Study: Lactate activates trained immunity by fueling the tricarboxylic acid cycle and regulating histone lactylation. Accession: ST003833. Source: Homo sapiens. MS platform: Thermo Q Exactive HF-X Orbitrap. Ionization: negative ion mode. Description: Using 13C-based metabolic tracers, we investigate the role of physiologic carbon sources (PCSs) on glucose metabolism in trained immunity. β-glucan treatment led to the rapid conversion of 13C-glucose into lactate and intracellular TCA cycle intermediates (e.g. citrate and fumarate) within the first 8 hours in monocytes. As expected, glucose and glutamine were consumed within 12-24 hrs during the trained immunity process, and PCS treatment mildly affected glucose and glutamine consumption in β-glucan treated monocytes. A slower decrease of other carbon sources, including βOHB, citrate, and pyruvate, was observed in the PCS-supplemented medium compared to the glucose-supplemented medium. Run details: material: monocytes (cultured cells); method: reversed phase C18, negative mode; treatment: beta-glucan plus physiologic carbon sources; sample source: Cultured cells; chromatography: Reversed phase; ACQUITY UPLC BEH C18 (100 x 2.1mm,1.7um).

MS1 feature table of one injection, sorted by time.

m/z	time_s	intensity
103.004	632	1.2e4
94.571	632	1.1e4
192.067	632	8.8e3
127.077	632	7.9e3
580.363	634	9.2e4
281.241	634	4.2e4
812.512	634	3.7e4
145.051	634	2.7e4
365.307	634	2.7e4
857.524	634	1.6e4
884.497	634	1.3e4
380.281	634	1.2e4
137.036	634	9.3e3
263.165	634	8.9e3
353.307	635	8.9e4
655.424	635	5.1e4
520.341	635	3.3e4
771.523	635	3.1e4
396.349	635	2.8e4
212.643	635	2.3e4
604.363	635	1.8e4
793.507	635	1.6e4
689.559	635	1.5e4
906.555	635	1.4e4
199.098	635	1.2e4
335.296	636	8.2e4
94.509	636	8.1e4
524.396	636	4.1e4
89.322	636	3.3e4
94.621	636	2.8e4
94.510	636	1.7e4
159.067	636	1.1e4
89.323	636	9.7e3
212.894	636	9.7e3
173.119	636	9.3e3
144.103	636	8.1e3
319.228	636	7.5e3
630.380	638	8.7e4
373.308	638	1.9e4
351.291	638	1.4e4
850.607	638	1.0e4
362.284	638	9.3e3
181.051	638	8.9e3
185.119	638	8.5e3
844.504	638	7.8e3
853.576	638	7.0e4
632.397	638	3.6e4
116.081	639	1.0e5
379.279	639	6.4e4
116.082	639	3.4e4
116.332	639	2.6e4
341.270	639	2.0e4
73.817	639	1.9e4
627.542	639	1.2e4
185.094	639	9.8e3
116.333	639	9.3e3
363.252	639	8.4e3
73.818	639	7.8e3
135.046	639	7.3e3
345.280	640	5.7e4
532.302	640	2.3e4
407.269	640	1.8e4
720.450	640	1.2e4
718.434	641	2.6e4
475.320	641	2.4e4
578.348	641	1.6e4
451.320	641	1.3e4
552.367	641	1.8e5
835.536	641	1.7e5
477.344	641	1.2e5
838.530	641	2.8e4
918.552	641	2.7e4
385.296	641	2.6e4
590.348	641	2.4e4
874.551	641	1.3e4
837.544	641	1.1e4
167.056	641	9.9e3
118.051	641	9.9e3
330.016	641	9.3e3
540.331	641	8.2e3
367.245	643	1.0e5
383.354	643	4.1e4
489.253	643	3.3e4
777.498	643	3.0e4
297.280	645	4.9e4
644.396	645	1.9e4
466.331	646	1.0e5
284.268	646	7.4e4
97.824	646	1.8e4
391.305	646	1.2e4
83.322	648	4.9e4
401.268	648	1.4e4
321.280	649	1.3e5
85.503	649	1.2e5
554.384	649	7.6e4
598.389	649	7.0e4
642.380	649	6.1e4
620.396	649	5.8e4
663.384	649	4.7e4
379.322	649	4.7e4
115.921	649	3.3e4
112.972	649	3.0e4
130.945	649	2.4e4
180.034	649	1.9e4
880.539	649	1.7e4
122.976	649	1.4e4
838.603	649	1.3e4
942.577	649	1.0e4
138.971	649	8.0e3
221.390	651	1.8e5
691.541	651	1.8e5
818.503	651	1.8e5
124.008	651	1.7e5
71.068	651	1.6e5
810.498	651	1.4e5
820.518	651	1.4e5
339.201	651	1.3e5
794.503	651	1.3e5
524.278	651	1.3e5
788.550	651	1.3e5
100.934	651	1.2e5
100.828	651	1.2e5
716.527	651	1.1e5
508.341	651	1.1e5
854.526	651	1.1e5
762.513	651	1.0e5
844.556	651	1.0e5
933.539	651	1.0e5
98.398	651	9.6e4
612.355	651	9.4e4
351.252	651	9.3e4
805.529	651	9.1e4
731.490	651	9.0e4
838.566	651	9.0e4
297.153	651	8.9e4
747.521	651	8.7e4
852.509	651	8.3e4
800.565	651	8.3e4
126.905	651	7.7e4
154.934	651	7.4e4
221.641	651	7.2e4
834.498	651	7.0e4
780.487	651	6.8e4
796.517	651	6.7e4
784.498	651	6.6e4
792.487	651	6.6e4
870.519	651	6.6e4
265.148	651	6.4e4
166.970	651	6.3e4
868.504	651	6.1e4
221.394	651	6.0e4
78.959	651	5.9e4
808.482	651	5.6e4
629.557	651	5.4e4
478.294	651	5.2e4
599.321	651	4.9e4
670.412	651	4.8e4
596.358	651	4.0e4
766.544	651	4.0e4
376.928	651	3.9e4
898.550	651	3.5e4
436.284	651	3.5e4
816.487	651	3.5e4
100.830	651	3.5e4
840.543	651	3.4e4
406.308	651	3.4e4
191.020	651	3.3e4
94.991	651	3.3e4
778.507	651	3.3e4
850.494	651	3.2e4
878.561	651	3.1e4
693.475	651	3.0e4
390.907	651	2.9e4
826.492	651	2.7e4
520.341	651	2.5e4
706.559	651	2.3e4
866.524	651	2.3e4
94.981	651	2.3e4
922.549	651	2.1e4
892.613	651	2.1e4
95.952	651	1.8e4
858.557	651	1.8e4
852.543	651	1.6e4
483.273	651	1.6e4
849.553	651	1.5e4
842.525	651	1.4e4
953.543	651	1.4e4
227.129	651	1.4e4
192.067	651	1.3e4
365.234	651	1.3e4
918.591	653	1.7e5
168.949	653	1.5e5
283.276	653	1.2e5
897.495	653	1.1e5
931.523	653	9.1e4
509.250	653	8.5e4
1019.509	653	8.5e4
125.001	653	5.7e4
231.932	653	3.8e4
906.555	653	3.7e4
